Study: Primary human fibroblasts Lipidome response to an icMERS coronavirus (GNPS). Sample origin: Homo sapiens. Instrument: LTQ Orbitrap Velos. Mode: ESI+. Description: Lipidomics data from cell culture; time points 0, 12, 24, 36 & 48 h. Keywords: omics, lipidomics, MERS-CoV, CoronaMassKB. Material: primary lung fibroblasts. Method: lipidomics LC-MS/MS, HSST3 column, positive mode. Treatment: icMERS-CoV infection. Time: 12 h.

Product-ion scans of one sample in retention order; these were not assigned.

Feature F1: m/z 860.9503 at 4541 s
272.2941   1 | 282.3148   3 | 296.3304   7 | 300.3253   30 | 301.3286   1 | 328.3564   2 | 338.3772   2 | 352.3926   4 | 356.3877   17 | 357.3905   1 | 842.9386   5 | 843.9406   1 | 860.9490   100

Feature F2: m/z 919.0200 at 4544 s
106.8926   38 | 109.1010   32 | 184.0730   100 | 369.4192   25 | 567.3423   31 | 628.2788   25 | 659.9960   30 | 694.8815   35 | 798.6269   30

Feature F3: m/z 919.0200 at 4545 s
358.0677   3 | 557.3595   3 | 563.6893   5 | 570.6505   3 | 586.4354   3 | 605.9807   3 | 619.6714   3 | 639.3773   3 | 646.7243   4 | 649.9132   3 | 714.6322   4 | 768.6553   3 | 788.7810   3 | 807.0740   3 | 813.9945   3 | 814.9884   4 | 834.8046   4 | 845.8032   3 | 850.0355   3 | 858.9989   7 | 859.8381   7 | 860.8582   12 | 873.1664   5 | 876.3052   4 | 884.1921   15 | 900.4685   12 | 901.1350   51 | 902.1191   100

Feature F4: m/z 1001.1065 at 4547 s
95.0842   23 | 97.1009   23 | 142.8182   19 | 184.0730   100 | 256.8232   21 | 269.7933   24 | 278.1045   17 | 347.3650   21 | 451.2854   19 | 489.5862   20 | 573.6134   26 | 596.1669   23 | 672.8012   18 | 856.0776   21

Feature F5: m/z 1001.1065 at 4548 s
337.1144   6 | 378.4179   6 | 421.8040   5 | 614.8133   9 | 615.9126   5 | 632.6993   6 | 653.6268   5 | 683.6648   5 | 744.9937   6 | 761.1652   6 | 810.8169   6 | 818.4426   5 | 842.8829   8 | 903.2075   7 | 904.2529   5 | 924.7852   5 | 927.0891   6 | 940.5673   15 | 941.3585   5 | 957.4810   6 | 965.3563   18 | 966.2856   27 | 967.5020   8 | 969.1859   9 | 983.2988   85 | 984.3093   100 | 985.5270   5 | 992.3899   7

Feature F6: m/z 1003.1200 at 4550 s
106.8876   100 | 154.1564   68 | 225.7525   59 | 302.9293   70 | 395.4317   76 | 490.5729   78 | 533.8658   64 | 743.8846   76 | 785.0232   68

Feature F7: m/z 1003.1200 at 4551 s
396.4174   4 | 574.9382   7 | 619.7429   4 | 626.7312   4 | 628.1293   4 | 696.1492   5 | 709.9371   10 | 720.6914   5 | 725.7174   4 | 807.0432   4 | 816.6770   4 | 855.7423   4 | 871.9607   4 | 882.9980   4 | 899.3083   8 | 901.2812   7 | 905.1161   5 | 906.1975   4 | 924.6560   4 | 932.9714   5 | 943.2050   6 | 946.1407   8 | 958.0338   6 | 966.9757   8 | 968.1399   7 | 985.3220   100 | 986.3198   29 | 993.7592   6

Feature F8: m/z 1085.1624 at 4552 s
108.9320   80 | 153.0045   93 | 272.6978   85 | 290.9111   91 | 387.6645   82 | 670.4648   100 | 729.5938   93 | 815.2293   93 | 831.5162   89 | 890.8489   92 | 920.9799   93

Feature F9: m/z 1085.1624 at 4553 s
239.2643   2 | 435.4418   2 | 538.6625   3 | 790.9622   2 | 814.5800   3 | 832.6469   5 | 833.8477   2 | 896.8367   2 | 897.9889   2 | 952.7960   2 | 972.2390   3 | 992.2550   4 | 1005.2400   3 | 1011.3833   14 | 1023.1722   3 | 1024.6876   12 | 1025.3951   3 | 1026.3285   5 | 1032.2505   17 | 1040.2980   3 | 1041.1593   3 | 1048.6444   2 | 1049.4868   15 | 1050.3088   100 | 1067.2281   58 | 1068.3029   74 | 1069.2133   3

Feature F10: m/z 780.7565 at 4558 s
122.9835   6 | 146.9820   11 | 184.0727   100 | 389.3022   12 | 420.3064   8 | 499.3326   6 | 566.0419   6 | 774.5587   6

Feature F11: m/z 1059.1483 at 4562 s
999.1765   2 | 1006.2009   2 | 1024.3488   2 | 1041.2731   8 | 1042.2753   100

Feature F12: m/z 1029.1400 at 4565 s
266.9840   3 | 323.1786   3 | 600.4824   3 | 634.8002   3 | 646.7966   3 | 676.7516   3 | 726.8270   3 | 749.4727   2 | 810.9432   3 | 841.2894   3 | 897.1364   4 | 897.8521   2 | 916.0697   4 | 929.0453   2 | 938.1432   2 | 969.1411   18 | 969.9980   4 | 970.9884   5 | 971.6337   3 | 985.3143   4 | 986.3878   3 | 993.3257   3 | 994.2233   10 | 997.2205   3 | 999.0935   7 | 1010.5770   2 | 1011.2095   49 | 1012.3120   100

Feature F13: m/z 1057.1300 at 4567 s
997.1497   2 | 1011.2047   2 | 1021.3037   2 | 1022.3038   8 | 1038.4033   2 | 1039.2107   12 | 1040.2762   100

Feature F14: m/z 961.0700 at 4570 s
646.9556   14 | 648.0035   28 | 648.8636   20 | 925.9523   40 | 942.2800   75 | 943.4038   88 | 944.0782   100

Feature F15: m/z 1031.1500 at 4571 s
181.1715   65 | 303.0941   52 | 316.9754   63 | 477.3116   62 | 749.7778   59 | 831.9797   64 | 1013.0506   100

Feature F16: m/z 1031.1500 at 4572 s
347.3495   4 | 379.4050   4 | 435.6686   7 | 471.0311   4 | 695.7263   4 | 711.6710   3 | 715.7904   3 | 733.9453   7 | 764.9044   4 | 899.5631   4 | 907.1267   6 | 911.2346   4 | 919.2235   3 | 939.0874   3 | 943.0875   8 | 945.9274   6 | 954.0063   6 | 968.1912   9 | 971.1697   7 | 971.9509   4 | 992.8362   5 | 995.2361   4 | 996.2000   12 | 1002.0009   8 | 1003.5255   4 | 1013.0548   75 | 1014.1863   100 | 1015.2275   6

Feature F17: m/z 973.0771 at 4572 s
106.8897   7 | 184.0719   28 | 188.1610   6 | 227.1997   7 | 243.1693   8 | 284.3251   5 | 297.2172   7 | 308.8242   6 | 323.6563   7 | 368.2426   5 | 389.7850   5 | 437.5052   6 | 571.4491   7 | 580.8679   5 | 691.2351   6 | 973.0704   100

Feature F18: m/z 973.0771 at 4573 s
686.8325   2 | 887.2968   2 | 897.1387   3 | 913.0669   12 | 914.0743   6 | 915.3662   6 | 916.8877   2 | 937.1965   4 | 938.0131   7 | 939.3438   2 | 941.0315   5 | 955.0692   42 | 956.1588   100 | 957.3455   2

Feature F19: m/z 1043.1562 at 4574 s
309.2870   5 | 449.4750   6 | 673.8191   5 | 674.7931   10 | 679.7162   5 | 687.8765   7 | 715.8406   13 | 755.3741   4 | 790.6653   7 | 853.1720   4 | 857.9586   5 | 869.0046   6 | 872.7839   5 | 882.9225   7 | 942.2075   6 | 945.1874   5 | 946.3245   7 | 959.2622   6 | 982.0780   5 | 983.0815   8 | 999.5375   5 | 1000.7759   6 | 1007.4135   5 | 1008.2334   16 | 1011.5201   5 | 1013.6890   5 | 1025.2965   100 | 1026.3329   92

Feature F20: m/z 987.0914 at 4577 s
225.1126   2 | 927.0256   2 | 951.5233   2 | 968.2023   6 | 969.3267   27 | 970.1777   100

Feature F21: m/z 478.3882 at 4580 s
152.1581   6 | 212.1949   4 | 239.1321   4 | 281.3133   5 | 309.3586   4 | 352.4168   6 | 363.2246   4 | 379.3241   8 | 393.0685   4 | 401.4027   5 | 403.4409   4 | 404.4643   9 | 406.4889   4 | 415.4173   10 | 417.7371   8 | 419.3018   14 | 423.2921   4 | 432.3814   5 | 434.1989   4 | 436.6676   12 | 437.4162   4 | 442.4969   9 | 443.3828   10 | 446.4474   7 | 459.7052   17 | 460.5182   100 | 461.3708   80 | 470.0426   4

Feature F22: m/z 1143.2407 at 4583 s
498.8630   9 | 639.4847   26 | 752.1321   10 | 783.5565   12 | 803.3203   10 | 808.1393   15 | 815.0599   11 | 816.0616   15 | 819.4907   11 | 844.9352   9 | 891.9032   30 | 907.8074   9 | 1014.0707   11 | 1017.2472   11 | 1043.2603   8 | 1068.2324   15 | 1083.1119   30 | 1090.4246   24 | 1101.4806   8 | 1107.4381   11 | 1108.6996   47 | 1111.1796   16 | 1113.3356   12 | 1115.5216   11 | 1125.3519   100 | 1126.2980   22 | 1126.9922   10 | 1134.6862   11

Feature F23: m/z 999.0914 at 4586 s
90.8928   2 | 95.0853   5 | 96.1191   2 | 97.1012   3 | 109.1007   4 | 123.1166   3 | 129.1593   3 | 163.1943   3 | 164.9552   2 | 169.1441   2 | 184.0739   2 | 204.0650   2 | 244.8530   3 | 297.1342   3 | 309.7692   2 | 536.5287   2 | 620.0059   2 | 746.4981   3 | 772.9545   2 | 943.7858   3 | 999.0859   100

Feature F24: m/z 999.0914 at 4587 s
315.2546   4 | 632.7958   4 | 646.1213   4 | 649.9369   4 | 674.8839   9 | 687.0717   6 | 689.0515   5 | 695.0148   6 | 730.0051   9 | 756.8838   5 | 758.1409   4 | 846.3761   3 | 867.5161   7 | 883.1530   4 | 884.2620   5 | 885.9647   6 | 925.5317   6 | 939.1780   7 | 939.9675   12 | 963.4454   13 | 964.2023   31 | 965.2122   4 | 966.2605   4 | 967.3463   5 | 969.2189   11 | 971.3445   4 | 981.2797   100 | 982.2765   94

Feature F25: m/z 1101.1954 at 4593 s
1048.3187   2 | 1083.2295   7 | 1084.3405   100

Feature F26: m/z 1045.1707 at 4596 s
551.3187   12 | 593.8138   11 | 673.6876   9 | 717.8345   8 | 747.0175   14 | 760.7556   8 | 773.8682   10 | 859.0413   10 | 913.1486   20 | 918.7560   8 | 920.1143   7 | 923.1670   8 | 947.0314   9 | 948.1783   10 | 955.7931   10 | 957.6907   12 | 984.9485   20 | 985.9092   16 | 987.2543   16 | 998.5991   9 | 1002.3165   14 | 1008.7574   12 | 1010.2339   12 | 1013.6411   12 | 1027.1393   100 | 1028.2732   99 | 1029.0640   9 | 1029.9543   10

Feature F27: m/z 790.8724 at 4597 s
121.0283   3 | 124.9993   2 | 184.0727   44 | 185.0762   7 | 186.0771   3 | 282.3146   5 | 300.3251   100 | 328.3567   3 | 338.3771   21 | 534.5942   8 | 772.8613   3 | 790.8752   26

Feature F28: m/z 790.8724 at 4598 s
300.3347   100 | 605.7010   9 | 649.7482   2 | 660.9265   3 | 772.8557   7 | 773.8132   5

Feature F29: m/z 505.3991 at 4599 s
181.2277   3 | 197.0502   4 | 221.1729   9 | 241.1410   3 | 281.0522   16 | 283.1369   12 | 342.2122   4 | 357.1637   4 | 403.2416   5 | 417.2317   6 | 428.4244   3 | 431.4230   7 | 443.4745   6 | 445.3183   9 | 446.3552   6 | 447.3924   12 | 459.7136   6 | 462.4015   3 | 463.1822   8 | 469.4961   17 | 470.3715   6 | 471.4138   4 | 482.5377   4 | 487.5063   100 | 488.3350   23 | 489.3562   5 | 496.9229   24 | 497.6509   9

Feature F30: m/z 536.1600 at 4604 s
147.0650   3 | 149.0444   51 | 167.0550   15 | 221.0836   10 | 223.0628   10 | 225.0423   4 | 239.0943   6 | 281.0504   63 | 299.0610   100 | 320.9190   3 | 326.9644   5 | 341.0168   8 | 344.9753   22 | 355.0694   3 | 359.0275   16 | 415.0354   46 | 417.8560   7 | 476.8690   9 | 503.1050   3

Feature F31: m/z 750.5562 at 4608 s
184.1207   6 | 361.3094   16 | 364.3808   58 | 365.4215   10 | 386.3619   7 | 387.4370   32 | 390.2801   74 | 392.4286   11 | 493.9940   8 | 495.7200   10 | 507.7166   8 | 508.6013   4 | 512.2382   9 | 521.5333   8 | 609.7459   9 | 623.3243   8 | 626.7424   12 | 658.6169   4 | 663.1538   5 | 690.6797   12 | 692.7161   23 | 707.7587   6 | 714.7140   6 | 715.7316   7 | 732.0469   9 | 732.7886   100 | 733.7002   16 | 741.1036   5

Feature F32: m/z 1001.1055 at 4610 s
265.2106   7 | 479.6917   6 | 535.7316   7 | 646.9493   6 | 661.0968   8 | 688.6433   6 | 731.0865   5 | 732.9082   6 | 852.6210   5 | 869.4601   6 | 883.1107   7 | 888.2407   5 | 889.8054   4 | 911.7102   5 | 924.7614   6 | 929.8676   6 | 939.0321   12 | 940.9574   37 | 941.8416   9 | 943.4683   5 | 964.9700   6 | 966.1531   6 | 967.0702   8 | 968.8862   8 | 983.1394   100 | 984.2457   90 | 984.9696   10 | 992.3401   6

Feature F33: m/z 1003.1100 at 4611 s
108.1480   43 | 147.8920   49 | 184.0715   100 | 198.0166   49 | 286.2203   47 | 338.3090   54 | 352.2795   55 | 385.2666   41 | 409.1067   50 | 421.1187   44 | 428.7445   47 | 562.8191   41 | 645.8976   51 | 646.2291   49 | 714.8607   49 | 751.0887   54 | 761.9318   51

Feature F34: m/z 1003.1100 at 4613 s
425.3306   6 | 606.6455   6 | 620.6318   7 | 642.7745   10 | 711.6028   6 | 712.3362   7 | 715.5350   8 | 721.5841   8 | 727.7532   6 | 782.7091   6 | 783.5106   6 | 841.9440   5 | 864.4351   6 | 870.9844   6 | 883.3677   7 | 903.8141   8 | 904.4600   6 | 930.6006   11 | 942.8019   18 | 943.8623   11 | 944.8867   5 | 946.0374   12 | 957.1421   13 | 960.1871   8 | 971.0323   11 | 985.1584   100 | 986.1823   65 | 987.2239   11

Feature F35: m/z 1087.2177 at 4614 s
299.2023   9 | 539.3685   8 | 613.9552   7 | 727.0035   8 | 759.8458   11 | 836.9197   12 | 842.4539   8 | 902.1583   12 | 950.4177   7 | 957.1107   10 | 982.5928   8 | 999.1379   8 | 1002.1394   9 | 1013.3995   12 | 1025.9084   10 | 1027.3569   29 | 1029.0624   19 | 1031.4624   9 | 1034.4590   15 | 1041.7004   11 | 1051.3328   8 | 1052.3787   12 | 1054.2000   11 | 1058.0142   9 | 1069.3397   94 | 1070.3403   100 | 1070.9885   9 | 1081.8116   13

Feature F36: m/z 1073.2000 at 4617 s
484.4655   5 | 650.9315   5 | 687.9489   6 | 774.1357   5 | 781.5693   6 | 789.7775   9 | 855.2209   5 | 861.8882   4 | 889.7260   5 | 923.7660   4 | 941.8811   4 | 985.7175   4 | 988.9315   6 | 999.9968   12 | 1009.5381   4 | 1013.2349   16 | 1014.1715   7 | 1014.9209   12 | 1015.9150   5 | 1018.2850   5 | 1029.6001   4 | 1036.9080   8 | 1038.3983   13 | 1039.7273   6 | 1041.2251   6 | 1043.5741   8 | 1055.2469   62 | 1056.3420   100

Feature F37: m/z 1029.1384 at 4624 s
283.2016   2 | 401.4410   2 | 575.0017   4 | 674.3687   2 | 781.8175   2 | 811.3043   2 | 814.9369   2 | 822.6420   2 | 827.1362   3 | 845.1434   2 | 897.3055   2 | 934.3234   3 | 939.2480   3 | 948.9899   2 | 955.2397   3 | 968.9771   7 | 971.0212   4 | 979.7446   3 | 983.1595   4 | 993.0861   4 | 997.7341   3 | 999.1150   4 | 1000.3607   5 | 1011.0520   35 | 1012.1920   100 | 1013.3220   4

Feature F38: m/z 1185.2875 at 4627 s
350.3689   19 | 479.4608   23 | 611.4920   18 | 619.7766   19 | 624.7296   20 | 749.9330   15 | 837.8041   20 | 842.2089   34 | 846.1794   28 | 861.7465   21 | 865.6516   16 | 903.1913   19 | 916.1445   16 | 958.1919   27 | 963.7023   16 | 1000.5170   17 | 1053.8186   20 | 1055.1344   23 | 1108.4601   16 | 1109.5032   20 | 1111.0011   24 | 1122.3204   20 | 1124.2091   23 | 1125.1210   19 | 1150.5211   24 | 1158.8914   15 | 1167.3013   100 | 1168.4579   61

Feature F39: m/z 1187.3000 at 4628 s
481.6508   18 | 619.1841   12 | 657.8971   21 | 694.8530   11 | 762.9053   15 | 765.9779   17 | 766.9276   19 | 819.7529   12 | 849.0846   12 | 866.9336   14 | 917.0298   11 | 918.4379   13 | 920.0465   13 | 948.2062   28 | 957.3030   14 | 990.6057   14 | 1055.8281   13 | 1093.4570   18 | 1098.1360   11 | 1107.7229   18 | 1114.3530   14 | 1127.2852   41 | 1141.2272   12 | 1151.7242   20 | 1154.9769   20 | 1159.4080   15 | 1169.4917   100 | 1170.4572   81

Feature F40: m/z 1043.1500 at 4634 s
301.2796   12 | 323.2259   9 | 591.2206   9 | 678.7612   11 | 680.4321   10 | 709.7980   10 | 715.9551   10 | 730.5967   10 | 786.9622   10 | 790.7856   10 | 837.4170   10 | 869.1772   9 | 895.2225   10 | 923.9143   18 | 930.4573   16 | 941.1713   12 | 955.1392   10 | 983.0740   52 | 983.9877   26 | 984.9421   33 | 998.1150   11 | 1008.1721   20 | 1013.4250   13 | 1015.3420   9 | 1015.9889   9 | 1025.2290   100 | 1026.2844   99 | 1034.6948   11

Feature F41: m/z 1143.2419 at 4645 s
311.2929   4 | 427.8245   12 | 598.6735   5 | 697.8878   4 | 793.7145   5 | 835.0275   11 | 853.7998   7 | 888.0314   4 | 891.9227   10 | 892.9410   5 | 894.9122   3 | 908.0442   4 | 999.3800   5 | 1049.2236   7 | 1055.8572   7 | 1057.3163   4 | 1071.4050   5 | 1075.6812   5 | 1082.4069   7 | 1083.2089   13 | 1087.4021   4 | 1088.6691   6 | 1090.8463   7 | 1097.4725   9 | 1125.4818   24 | 1126.4347   100 | 1127.1351   13 | 1135.2950   9

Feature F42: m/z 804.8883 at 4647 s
184.1335   47 | 283.3217   7 | 357.3022   27 | 468.5539   11 | 492.5597   6 | 524.8955   6 | 536.6899   8 | 550.1747   9 | 566.5277   8 | 591.6010   9 | 604.8845   9 | 632.6936   6 | 674.9066   7 | 680.7695   10 | 703.5111   7 | 710.7830   7 | 717.7190   6 | 731.0828   7 | 742.8516   8 | 744.5874   6 | 745.8495   39 | 746.8856   33 | 747.8086   6 | 760.7482   8 | 769.9260   13 | 771.6705   6 | 786.9921   100 | 787.9855   56

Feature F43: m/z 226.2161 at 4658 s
86.1236   29 | 100.1304   17 | 123.1242   6 | 136.1364   3 | 141.0843   23 | 150.0914   21 | 154.1562   4 | 155.1769   6 | 164.2102   3 | 166.1108   53 | 167.1348   100 | 168.0939   7 | 169.1965   3 | 184.2028   5 | 184.9703   5 | 191.1601   2 | 198.1816   3 | 208.1295   42 | 209.2086   18

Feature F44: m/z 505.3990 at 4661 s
151.1116   3 | 233.2281   3 | 281.1317   7 | 283.1488   5 | 297.1871   3 | 352.3399   3 | 369.2662   4 | 373.2952   3 | 375.4468   3 | 401.3042   4 | 416.2917   4 | 417.1968   10 | 427.3977   3 | 431.2653   7 | 443.6868   4 | 445.3967   24 | 446.3408   5 | 447.3983   15 | 460.5327   4 | 463.4831   7 | 469.5038   9 | 471.3274   6 | 477.5249   6 | 487.4243   100 | 488.3026   15 | 489.1426   7 | 494.0207   4 | 497.0256   19

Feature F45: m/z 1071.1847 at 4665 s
253.2581   4 | 347.4172   3 | 538.8226   4 | 587.0917   5 | 629.2463   3 | 650.8339   5 | 794.7260   4 | 839.7979   3 | 855.1243   3 | 922.3434   3 | 936.3250   3 | 938.9122   7 | 939.5370   3 | 941.0524   4 | 951.2402   4 | 953.0232   4 | 985.9264   6 | 1004.5402   3 | 1010.7754   12 | 1011.8671   6 | 1013.0063   9 | 1014.1322   6 | 1025.0695   3 | 1036.4386   4 | 1038.7646   5 | 1041.1494   4 | 1053.1202   46 | 1054.2887   100

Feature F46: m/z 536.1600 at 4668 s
147.0649   2 | 149.0444   41 | 167.0549   12 | 221.0835   9 | 223.0628   10 | 239.0941   7 | 281.0504   57 | 297.0817   2 | 299.0609   100 | 320.9187   2 | 326.9636   3 | 341.0167   7 | 344.9751   13 | 355.0683   2 | 359.0276   16 | 415.0353   53 | 417.8557   7 | 476.8687   15 | 503.1057   9

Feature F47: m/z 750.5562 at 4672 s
339.3992   16 | 359.3903   10 | 361.4149   10 | 364.3187   97 | 387.2405   46 | 390.3617   99 | 392.4153   38 | 454.4939   9 | 579.8311   19 | 591.8213   11 | 594.8181   9 | 595.8857   59 | 596.8442   47 | 604.7844   9 | 609.5906   11 | 626.5902   17 | 633.8738   15 | 665.4095   15 | 674.5447   11 | 690.6948   40 | 691.5684   10 | 692.6063   25 | 707.6167   10 | 715.7789   22 | 732.1064   32 | 732.7517   100 | 733.7798   24 | 741.8245   18

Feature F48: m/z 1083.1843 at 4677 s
772.0428   8 | 797.7877   8 | 798.9978   9 | 814.2767   8 | 831.8530   6 | 897.7095   6 | 955.2845   8 | 983.1140   6 | 986.8931   7 | 995.0188   16 | 1020.8358   9 | 1022.0476   9 | 1023.2550   8 | 1024.0396   11 | 1025.1832   6 | 1027.3047   6 | 1037.0599   8 | 1037.9911   7 | 1040.3960   8 | 1041.4650   9 | 1046.3914   7 | 1047.7401   15 | 1048.5291   23 | 1051.3536   12 | 1056.3640   6 | 1065.3895   100 | 1066.3365   77 | 1074.7476   7

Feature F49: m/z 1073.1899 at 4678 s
290.1355   13 | 463.5317   11 | 562.7975   12 | 645.6492   14 | 648.9540   10 | 676.5811   12 | 740.5319   10 | 774.6776   10 | 784.6538   16 | 808.0416   12 | 859.7269   10 | 931.9182   15 | 956.8063   16 | 978.4884   11 | 984.5120   11 | 985.7130   13 | 987.9468   17 | 995.2335   12 | 996.5048   12 | 997.9521   18 | 999.8975   10 | 1013.2288   15 | 1014.1647   23 | 1015.1333   15 | 1015.9991   21 | 1037.3679   11 | 1055.0454   76 | 1056.2290   100

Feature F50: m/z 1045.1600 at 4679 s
547.4581   8 | 605.7957   8 | 633.5089   9 | 713.8593   11 | 754.6857   15 | 800.5646   8 | 804.1967   10 | 805.6395   8 | 811.9751   8 | 846.4907   9 | 882.9374   8 | 896.4447   13 | 916.6946   11 | 952.1129   8 | 967.3846   13 | 968.0576   13 | 974.2024   8 | 984.8889   33 | 985.6887   12 | 986.3768   24 | 999.1001   12 | 1000.3854   11 | 1001.8770   9 | 1002.8700   8 | 1009.5273   15 | 1011.4441   8 | 1027.2218   100 | 1028.3779   58

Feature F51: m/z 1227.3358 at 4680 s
455.6620   16 | 666.7686   21 | 694.8287   15 | 830.0529   14 | 845.1837   14 | 899.1721   13 | 907.5599   11 | 941.0022   12 | 969.3055   15 | 977.3643   22 | 1017.9113   12 | 1055.2272   20 | 1075.3293   18 | 1086.5288   18 | 1093.2836   11 | 1130.5621   11 | 1139.5795   30 | 1143.2878   12 | 1167.2415   39 | 1168.3176   21 | 1169.4182   20 | 1172.3115   22 | 1184.7104   16 | 1191.3967   13 | 1192.4446   20 | 1209.5862   68 | 1210.5090   100 | 1211.3889   14
